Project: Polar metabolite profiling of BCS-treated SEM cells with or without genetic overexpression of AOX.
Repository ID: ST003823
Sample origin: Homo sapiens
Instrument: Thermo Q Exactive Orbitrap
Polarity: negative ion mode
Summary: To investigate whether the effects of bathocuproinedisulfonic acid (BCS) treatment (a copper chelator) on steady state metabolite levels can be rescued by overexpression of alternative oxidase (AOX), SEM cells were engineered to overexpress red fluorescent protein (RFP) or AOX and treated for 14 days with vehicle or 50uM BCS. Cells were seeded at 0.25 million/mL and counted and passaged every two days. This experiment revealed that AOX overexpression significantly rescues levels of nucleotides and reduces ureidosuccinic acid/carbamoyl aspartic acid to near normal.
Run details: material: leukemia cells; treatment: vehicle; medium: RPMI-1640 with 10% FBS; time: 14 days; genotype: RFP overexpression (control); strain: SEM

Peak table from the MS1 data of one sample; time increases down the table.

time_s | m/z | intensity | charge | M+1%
498 | 148.994 | 8.4e4 | - | -
498 | 226.904 | 8.3e4 | - | -
498 | 291.008 | 8.0e4 | - | -
498 | 551.981 | 7.4e4 | - | -
498 | 150.002 | 7.4e4 | - | -
498 | 487.993 | 5.9e4 | - | -
500 | 275.041 | 1.1e5 | - | -
500 | 144.007 | 1.2e6 | - | -
500 | 191.039 | 7.9e5 | - | -
500 | 196.986 | 5.5e5 | - | -
500 | 317.032 | 3.7e5 | - | -
500 | 116.007 | 3.5e5 | - | -
500 | 92.928 | 3.4e5 | - | -
500 | 158.993 | 3.1e5 | - | -
500 | 175.044 | 2.5e5 | - | -
500 | 198.983 | 2.3e5 | - | -
500 | 183.007 | 2.2e5 | - | -
500 | 381.081 | 1.5e5 | - | -
500 | 211.986 | 1.3e5 | - | -
500 | 346.059 | 1.1e5 | - | -
500 | 398.058 | 9.1e4 | - | -
500 | 248.054 | 8.9e4 | - | -
500 | 230.067 | 8.8e4 | - | -
500 | 385.051 | 7.2e4 | - | -
500 | 375.038 | 6.7e4 | - | -
500 | 293.051 | 6.6e4 | - | -
500 | 322.046 | 6.6e4 | - | -
500 | 290.069 | 6.1e4 | - | -
500 | 329.153 | 6.1e4 | - | -
501 | 182.988 | 1.1e6 | - | -
501 | 216.993 | 8.5e5 | - | -
501 | 160.025 | 7.9e5 | - | -
501 | 371.047 | 3.3e5 | - | -
501 | 403.061 | 2.6e5 | - | -
501 | 127.999 | 1.9e5 | - | -
501 | 214.012 | 1.8e5 | - | -
501 | 393.037 | 1.7e5 | - | -
501 | 138.015 | 1.6e5 | - | -
501 | 305.015 | 1.6e5 | - | -
501 | 405.047 | 1.5e5 | - | -
501 | 299.021 | 1.5e5 | - | -
501 | 319.048 | 1.4e5 | - | -
501 | 375.998 | 1.2e5 | - | -
501 | 131.024 | 1.2e5 | - | -
501 | 344.043 | 1.0e5 | - | -
501 | 320.063 | 9.1e4 | - | -
501 | 358.016 | 8.9e4 | - | -
501 | 357.032 | 8.8e4 | - | -
501 | 281.028 | 8.0e4 | - | -
501 | 285.025 | 7.7e4 | - | -
501 | 353.036 | 7.4e4 | - | -
501 | 425.003 | 7.3e4 | - | -
501 | 438.968 | 7.1e4 | - | -
501 | 396.045 | 6.7e4 | - | -
501 | 293.040 | 6.7e4 | - | -
501 | 449.038 | 6.2e4 | - | -
501 | 464.850 | 5.7e4 | - | -
503 | 390.049 | 1.1e6 | - | -
503 | 344.030 | 3.3e5 | - | -
503 | 336.058 | 3.0e5 | - | -
503 | 390.036 | 1.2e6 | - | -
503 | 345.027 | 1.1e6 | 1 | 11
503 | 379.033 | 8.9e5 | - | -
503 | 130.023 | 5.5e5 | - | -
503 | 319.031 | 4.6e5 | - | -
503 | 389.052 | 3.3e5 | - | -
503 | 364.041 | 3.1e5 | - | -
503 | 361.022 | 2.7e5 | - | -
503 | 378.036 | 2.6e5 | - | -
503 | 384.050 | 2.4e5 | - | -
503 | 222.992 | 2.3e5 | - | -
503 | 181.994 | 1.9e5 | - | -
503 | 148.022 | 1.6e5 | - | -
503 | 397.043 | 1.3e5 | - | -
503 | 185.987 | 1.2e5 | - | -
503 | 392.064 | 1.1e5 | - | -
503 | 171.030 | 9.3e4 | - | -
503 | 616.088 | 9.0e4 | - | -
503 | 441.015 | 8.5e4 | - | -
503 | 249.991 | 8.5e4 | - | -
503 | 360.038 | 7.6e4 | - | -
503 | 421.044 | 7.1e4 | - | -
503 | 373.023 | 6.2e4 | - | -
503 | 244.985 | 6.0e4 | - | -
503 | 367.033 | 6.0e4 | - | -
504 | 409.043 | 1.0e6 | 1 | 16
504 | 374.054 | 3.5e5 | 1 | 20
504 | 406.044 | 3.2e5 | - | -
504 | 408.046 | 2.9e5 | - | -
504 | 114.020 | 2.0e5 | - | -
504 | 100.040 | 1.6e5 | - | -
504 | 161.036 | 1.3e5 | - | -
504 | 404.044 | 1.0e5 | - | -
504 | 366.069 | 1.0e5 | - | -
504 | 216.032 | 1.0e5 | - | -
504 | 296.015 | 7.7e4 | - | -
504 | 382.035 | 6.9e4 | - | -
504 | 423.005 | 6.7e4 | - | -
504 | 201.041 | 6.5e4 | - | -
506 | 408.060 | 5.5e5 | - | -
506 | 407.063 | 1.4e5 | - | -
506 | 381.031 | 3.3e5 | - | -
506 | 247.994 | 1.7e5 | - | -
506 | 358.039 | 8.9e4 | - | -
506 | 380.036 | 8.3e4 | - | -
506 | 424.054 | 8.0e4 | - | -
506 | 407.027 | 6.2e4 | - | -
506 | 342.045 | 6.1e4 | - | -
507 | 115.076 | 5.3e5 | - | -
507 | 116.983 | 1.5e5 | - | -
507 | 136.004 | 1.4e5 | - | -
507 | 578.949 | 1.2e5 | 1 | 31
507 | 664.119 | 1.1e5 | - | -
507 | 390.982 | 7.0e4 | - | -
507 | 305.071 | 6.8e4 | - | -
507 | 223.134 | 6.1e4 | - | -
509 | 427.054 | 1.3e5 | - | -
509 | 372.971 | 6.9e4 | - | -
509 | 121.029 | 7.8e5 | - | -
509 | 154.015 | 4.9e5 | - | -
509 | 304.067 | 3.1e5 | - | -
509 | 116.035 | 1.3e5 | - | -
509 | 137.024 | 1.2e5 | - | -
509 | 134.046 | 1.2e5 | - | -
509 | 244.046 | 8.0e4 | - | -
509 | 419.988 | 7.2e4 | - | -
511 | 201.982 | 1.8e5 | - | -
511 | 93.034 | 1.8e5 | - | -
511 | 74.991 | 1.7e5 | - | -
511 | 226.018 | 1.4e5 | - | -
511 | 173.082 | 1.2e5 | - | -
511 | 562.954 | 9.8e4 | - | -
511 | 144.111 | 9.2e4 | - | -
511 | 177.092 | 9.1e4 | - | -
511 | 144.030 | 8.4e4 | - | -
511 | 155.108 | 7.7e4 | - | -
511 | 290.088 | 7.3e4 | - | -
511 | 249.170 | 7.2e4 | - | -
511 | 220.147 | 7.0e4 | - | -
511 | 170.028 | 6.2e4 | - | -
512 | 546.957 | 1.0e5 | 1 | 32
512 | 297.883 | 6.5e4 | - | -
512 | 112.988 | 9.2e5 | - | -
512 | 141.980 | 1.4e5 | - | -
512 | 426.070 | 1.2e5 | - | -
512 | 118.041 | 1.1e5 | - | -
512 | 506.981 | 7.6e4 | - | -
512 | 145.087 | 6.1e4 | - | -
514 | 166.054 | 2.6e5 | - | -
514 | 231.051 | 9.7e4 | - | -
514 | 294.994 | 9.7e4 | - | -
514 | 84.009 | 8.6e4 | - | -
514 | 99.045 | 8.0e4 | - | -
514 | 123.902 | 7.6e4 | - | -
514 | 294.179 | 6.7e4 | - | -
514 | 270.011 | 6.7e4 | - | -
514 | 302.958 | 6.1e4 | - | -
515 | 185.082 | 1.7e5 | - | -
515 | 166.015 | 1.2e5 | - | -
515 | 201.052 | 1.2e5 | - | -
515 | 200.020 | 1.1e5 | - | -
515 | 564.953 | 8.9e4 | - | -
515 | 163.113 | 7.1e4 | - | -
516 | 348.057 | 1.6e5 | - | -
517 | 323.062 | 1.8e5 | - | -
517 | 151.004 | 1.5e5 | - | -
517 | 185.118 | 1.2e5 | - | -
517 | 197.995 | 1.2e5 | - | -
517 | 125.024 | 1.1e5 | - | -
517 | 561.970 | 1.0e5 | - | -
517 | 233.067 | 1.0e5 | - | -
517 | 405.028 | 9.0e4 | - | -
517 | 155.035 | 7.2e4 | - | -
517 | 164.035 | 6.1e4 | - | -
517 | 74.025 | 6.1e4 | - | -
517 | 207.023 | 5.8e4 | - | -
518 | 308.099 | 2.9e5 | 1 | 13
518 | 143.035 | 1.7e5 | - | -
518 | 219.015 | 9.8e4 | - | -
518 | 135.971 | 8.2e4 | - | -
518 | 133.087 | 7.9e4 | - | -
518 | 103.040 | 7.9e4 | - | -
518 | 112.999 | 7.2e4 | - | -
518 | 166.999 | 6.7e4 | - | -
518 | 135.045 | 6.1e4 | - | -
519 | 423.039 | 8.4e4 | - | -
520 | 118.051 | 8.9e5 | - | -
520 | 123.061 | 5.0e5 | - | -
520 | 335.042 | 3.0e5 | - | -
520 | 106.996 | 2.4e5 | - | -
520 | 371.019 | 1.7e5 | - | -
520 | 275.013 | 1.6e5 | - | -
520 | 211.001 | 1.5e5 | - | -
520 | 215.056 | 1.3e5 | - | -
520 | 158.127 | 1.3e5 | - | -
520 | 379.068 | 1.3e5 | - | -
520 | 185.112 | 1.2e5 | - | -
520 | 381.084 | 1.1e5 | - | -
520 | 221.030 | 7.8e4 | - | -
520 | 379.050 | 7.7e4 | - | -
520 | 213.150 | 7.5e4 | - | -
520 | 281.015 | 6.7e4 | - | -
520 | 96.009 | 6.4e4 | - | -
520 | 241.145 | 6.1e4 | - | -
520 | 565.948 | 5.8e4 | - | -
521 | 369.085 | 5.7e5 | 1 | 14
521 | 337.058 | 3.1e5 | - | -
521 | 563.949 | 3.1e5 | - | -
521 | 260.993 | 3.1e5 | - | -
521 | 365.994 | 2.7e5 | - | -
521 | 380.065 | 2.7e5 | - | -
521 | 276.987 | 2.5e5 | - | -
521 | 309.063 | 2.0e5 | - | -
521 | 586.992 | 1.6e5 | - | -
521 | 413.075 | 1.2e5 | - | -
521 | 387.078 | 8.7e4 | - | -
521 | 261.980 | 7.6e4 | - | -
521 | 308.068 | 6.3e4 | - | -
521 | 336.062 | 6.3e4 | - | -
521 | 348.076 | 5.7e4 | - | -
521 | 199.170 | 5.0e5 | 1 | 15
521 | 340.078 | 4.9e5 | - | -
521 | 155.000 | 3.8e5 | - | -
521 | 193.008 | 1.3e5 | - | -
521 | 197.977 | 1.3e5 | - | -
521 | 269.014 | 1.3e5 | - | -
521 | 183.103 | 1.2e5 | - | -
521 | 148.994 | 9.5e4 | - | -
521 | 155.071 | 9.4e4 | - | -
521 | 138.002 | 8.1e4 | - | -
521 | 173.045 | 7.8e4 | - | -
521 | 164.984 | 7.7e4 | - | -
521 | 311.062 | 7.6e4 | - | -
521 | 167.989 | 5.7e4 | - | -
523 | 166.044 | 1.2e6 | - | -
523 | 259.985 | 1.2e6 | - | -
523 | 229.986 | 1.0e6 | - | -
523 | 167.005 | 5.8e5 | - | -
523 | 350.975 | 5.8e5 | - | -
523 | 426.937 | 5.6e5 | - | -
523 | 122.991 | 3.0e5 | - | -
523 | 110.991 | 2.6e5 | - | -
523 | 136.040 | 2.4e5 | - | -
523 | 274.000 | 2.2e5 | - | -
523 | 275.979 | 2.2e5 | - | -
523 | 366.987 | 1.7e5 | - | -
523 | 368.089 | 1.7e5 | - | -
523 | 178.992 | 1.6e5 | - | -
523 | 199.991 | 1.5e5 | - | -
523 | 181.992 | 1.1e5 | - | -
523 | 168.984 | 9.6e4 | - | -
523 | 187.022 | 9.4e4 | - | -
523 | 242.176 | 8.5e4 | - | -
523 | 353.071 | 7.5e4 | - | -
523 | 84.009 | 7.5e4 | - | -
523 | 117.056 | 7.0e4 | - | -
523 | 223.134 | 6.2e4 | - | -
523 | 113.991 | 6.0e4 | - | -
523 | 111.045 | 5.7e4 | - | -
524 | 422.040 | 7.1e4 | - | -
524 | 255.992 | 1.2e6 | 1 | 12
524 | 383.064 | 1.0e6 | 1 | 11
524 | 338.078 | 9.0e5 | - | -
524 | 357.068 | 8.3e5 | 1 | 13
524 | 430.009 | 3.5e5 | 1 | 23
524 | 138.015 | 3.4e5 | - | -
524 | 167.045 | 2.9e5 | - | -
524 | 170.008 | 2.6e5 | - | -
524 | 137.007 | 1.8e5 | - | -
524 | 512.991 | 1.1e5 | - | -
524 | 135.032 | 1.0e5 | - | -
524 | 341.079 | 1.0e5 | - | -
524 | 317.049 | 9.8e4 | - | -
524 | 361.039 | 8.4e4 | - | -
524 | 402.014 | 7.5e4 | - | -
524 | 320.965 | 6.5e4 | - | -
525 | 448.019 | 3.4e5 | 1 | 23
525 | 382.067 | 2.6e5 | - | -
526 | 163.073 | 7.1e5 | - | -
526 | 80.965 | 6.8e5 | - | -
526 | 212.002 | 6.5e5 | 1 | 10
526 | 169.016 | 4.7e5 | - | -
526 | 154.062 | 4.0e5 | - | -
526 | 129.092 | 3.7e5 | - | -
526 | 203.020 | 2.7e5 | - | -
526 | 157.087 | 2.5e5 | - | -
526 | 143.071 | 2.2e5 | - | -
526 | 122.025 | 1.7e5 | - | -
526 | 157.051 | 1.4e5 | - | -
526 | 277.974 | 1.1e5 | - | -
526 | 375.078 | 1.1e5 | - | -
526 | 127.076 | 1.0e5 | - | -
526 | 131.071 | 9.1e4 | - | -
526 | 250.144 | 7.8e4 | - | -
526 | 152.035 | 7.5e4 | - | -
526 | 172.958 | 7.5e4 | - | -
526 | 159.103 | 7.3e4 | - | -
526 | 122.033 | 6.3e4 | - | -
526 | 275.092 | 6.3e4 | - | -
527 | 364.056 | 5.7e5 | - | -
527 | 382.080 | 4.0e5 | - | -
527 | 353.054 | 2.4e5 | - | -
527 | 364.069 | 2.0e5 | - | -
527 | 321.047 | 1.9e5 | - | -
527 | 121.012 | 1.2e5 | - | -
527 | 146.025 | 1.1e5 | - | -
527 | 413.057 | 1.1e5 | - | -
527 | 92.022 | 1.0e5 | - | -
527 | 346.992 | 8.8e4 | - | -
527 | 446.003 | 8.3e4 | - | -
527 | 129.030 | 7.7e4 | - | -
527 | 93.019 | 7.1e4 | - | -
527 | 141.056 | 6.8e4 | - | -
527 | 158.993 | 6.1e4 | - | -
527 | 172.142 | 6.1e4 | - | -
527 | 228.205 | 5.9e4 | - | -
527 | 183.012 | 5.8e4 | - | -
527 | 523.098 | 5.7e4 | - | -
528 | 419.068 | 1.3e5 | 1 | 13
529 | 401.057 | 6.6e5 | 1 | 13
529 | 334.076 | 6.2e5 | - | -
529 | 435.078 | 2.0e5 | - | -
529 | 159.066 | 1.7e5 | - | -
529 | 95.980 | 1.7e5 | - | -
529 | 348.029 | 8.9e4 | - | -
529 | 161.046 | 8.8e4 | - | -
529 | 395.046 | 7.3e4 | - | -
529 | 380.049 | 6.4e4 | - | -
529 | 269.212 | 5.9e4 | - | -
529 | 545.080 | 5.7e4 | 1 | 20
530 | 448.122 | 1.3e5 | - | -
530 | 386.122 | 6.3e4 | - | -
530 | 171.006 | 1.1e6 | - | -
530 | 347.026 | 5.2e5 | - | -
530 | 171.103 | 3.1e5 | - | -
530 | 245.030 | 2.9e5 | - | -
530 | 292.072 | 1.4e5 | - | -
530 | 96.977 | 1.4e5 | - | -
530 | 254.015 | 1.1e5 | - | -
530 | 130.998 | 1.1e5 | - | -
530 | 410.046 | 1.0e5 | 1 | 16
530 | 205.160 | 9.8e4 | - | -
530 | 108.004 | 9.6e4 | - | -
530 | 179.056 | 8.2e4 | - | -
530 | 141.092 | 7.5e4 | - | -
530 | 223.046 | 7.2e4 | - | -
530 | 466.133 | 7.1e4 | - | -
530 | 200.986 | 7.0e4 | - | -
530 | 430.112 | 6.1e4 | - | -
531 | 439.148 | 8.8e5 | 1 | 16
531 | 318.096 | 6.5e5 | 1 | 15
531 | 256.095 | 2.6e5 | 1 | 6
532 | 88.040 | 1.0e6 | - | -
532 | 92.047 | 2.7e5 | - | -
532 | 110.025 | 2.3e5 | - | -
532 | 242.080 | 1.8e5 | - | -
532 | 185.155 | 1.6e5 | - | -
532 | 383.986 | 1.4e5 | - | -
532 | 286.919 | 1.1e5 | - | -
532 | 350.063 | 1.1e5 | - | -
532 | 199.098 | 1.1e5 | - | -
532 | 111.020 | 9.8e4 | - | -
532 | 102.028 | 7.6e4 | - | -
532 | 425.086 | 7.4e4 | - | -
532 | 363.056 | 6.5e4 | - | -
532 | 405.048 | 6.0e4 | - | -
533 | 349.059 | 1.2e6 | - | -
533 | 102.020 | 4.4e5 | - | -
533 | 348.062 | 3.1e5 | - | -
533 | 151.040 | 2.9e5 | - | -
533 | 341.073 | 2.8e5 | 1 | 16
533 | 390.036 | 2.6e5 | - | -
533 | 233.030 | 2.2e5 | - | -
533 | 281.248 | 1.9e5 | 1 | 21
533 | 389.033 | 1.8e5 | - | -
533 | 339.057 | 1.7e5 | - | -
533 | 361.022 | 1.5e5 | - | -
533 | 278.998 | 1.4e5 | - | -
533 | 432.025 | 1.4e5 | 1 | 45
533 | 389.053 | 1.3e5 | - | -
533 | 295.885 | 1.1e5 | - | -
533 | 261.149 | 1.1e5 | - | -
533 | 458.903 | 1.0e5 | - | -
533 | 327.034 | 9.4e4 | - | -
533 | 506.095 | 8.6e4 | - | -
533 | 453.015 | 8.4e4 | - | -
533 | 291.160 | 7.8e4 | - | -
533 | 338.016 | 7.8e4 | - | -
533 | 321.014 | 7.1e4 | - | -
533 | 234.158 | 6.5e4 | - | -
533 | 371.083 | 6.1e4 | - | -
533 | 461.074 | 6.0e4 | - | -
534 | 391.033 | 8.9e5 | 1 | 14
534 | 664.119 | 5.9e5 | 1 | 23
534 | 390.049 | 3.9e5 | - | -
534 | 392.052 | 3.5e5 | - | -
534 | 381.981 | 2.6e5 | - | -
534 | 347.043 | 1.3e5 | - | -
534 | 607.939 | 1.2e5 | - | -
534 | 377.042 | 8.7e4 | - | -
